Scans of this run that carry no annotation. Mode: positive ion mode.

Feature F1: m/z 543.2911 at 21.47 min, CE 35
MAJOR [>25%] at m/z 254.251,506.851.
MINOR [<25%] at m/z 195.199,256.198,276.149,312.157,371.104,401.337,411.098,507.942,511.532,528.533,529.277.

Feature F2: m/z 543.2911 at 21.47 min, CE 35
MAJOR [>25%] at m/z 254.186,255.263,508.002.
MINOR [<25%] at m/z 194.005,195.179,195.984,271.018,299.282,327.150,343.156,361.349,383.282,414.274,454.450,486.406,503.827,507.255,526.430,532.092.

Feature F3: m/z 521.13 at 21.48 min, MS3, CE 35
MAJOR [>25%] at m/z 318.191.
MINOR [<25%] at m/z 150.295,167.949,204.106,222.050,228.128,271.087,300.230,312.169,353.036,354.176,371.219,503.516.

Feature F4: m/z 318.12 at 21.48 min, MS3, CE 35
MAJOR [>25%] at m/z 167.959,228.002.
MINOR [<25%] at m/z 95.860,108.979,126.168,186.169,209.988.

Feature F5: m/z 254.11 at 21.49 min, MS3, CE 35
MAJOR [>25%] at m/z 194.071,195.131,237.095.
MINOR [<25%] at m/z 211.930,220.132.

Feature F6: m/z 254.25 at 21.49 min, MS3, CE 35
MAJOR [>25%] at m/z 194.039,195.047,237.163.
MINOR [<25%] at m/z 124.938,185.280,209.182,212.119,220.255.

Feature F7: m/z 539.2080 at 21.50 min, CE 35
MAJOR [>25%] at m/z 318.190,521.120.
MINOR [<25%] at m/z 210.140,228.077,336.095,430.941.

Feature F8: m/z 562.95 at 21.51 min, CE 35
MAJOR [>25%] at m/z 544.288.
MINOR [<25%] at m/z 227.237,244.141,245.092,268.998,295.780,312.011,340.049,341.204,396.271,409.466,415.192,423.310,431.110,461.382,462.078,471.469,472.200,473.138,489.707,490.370,502.339,518.871,519.515,526.348,545.320.

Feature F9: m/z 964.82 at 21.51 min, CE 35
MAJOR [>25%] at m/z 892.911,927.812.

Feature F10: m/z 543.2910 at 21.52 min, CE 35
MAJOR [>25%] at m/z 254.094,529.406.
MINOR [<25%] at m/z 255.216,384.011,439.523,440.126,467.111,506.494,507.141,511.684,527.223,528.624.

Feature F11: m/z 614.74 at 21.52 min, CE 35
MAJOR [>25%] at m/z 338.039,371.438,419.175,436.364,467.414,534.266,552.132,578.256,596.565.

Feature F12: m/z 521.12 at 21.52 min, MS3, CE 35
MAJOR [>25%] at m/z 167.883,318.115.
MINOR [<25%] at m/z 150.125,204.019,210.225,228.074,246.350,274.100,300.056,336.118,370.973,372.225,413.313,431.187.

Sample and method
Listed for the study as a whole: food metagenome, blank sample
MS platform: LTQ-FT (Thermo Fisher Scientific)
This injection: organism: food metagenome; food: Cheese (Parmesan)
Data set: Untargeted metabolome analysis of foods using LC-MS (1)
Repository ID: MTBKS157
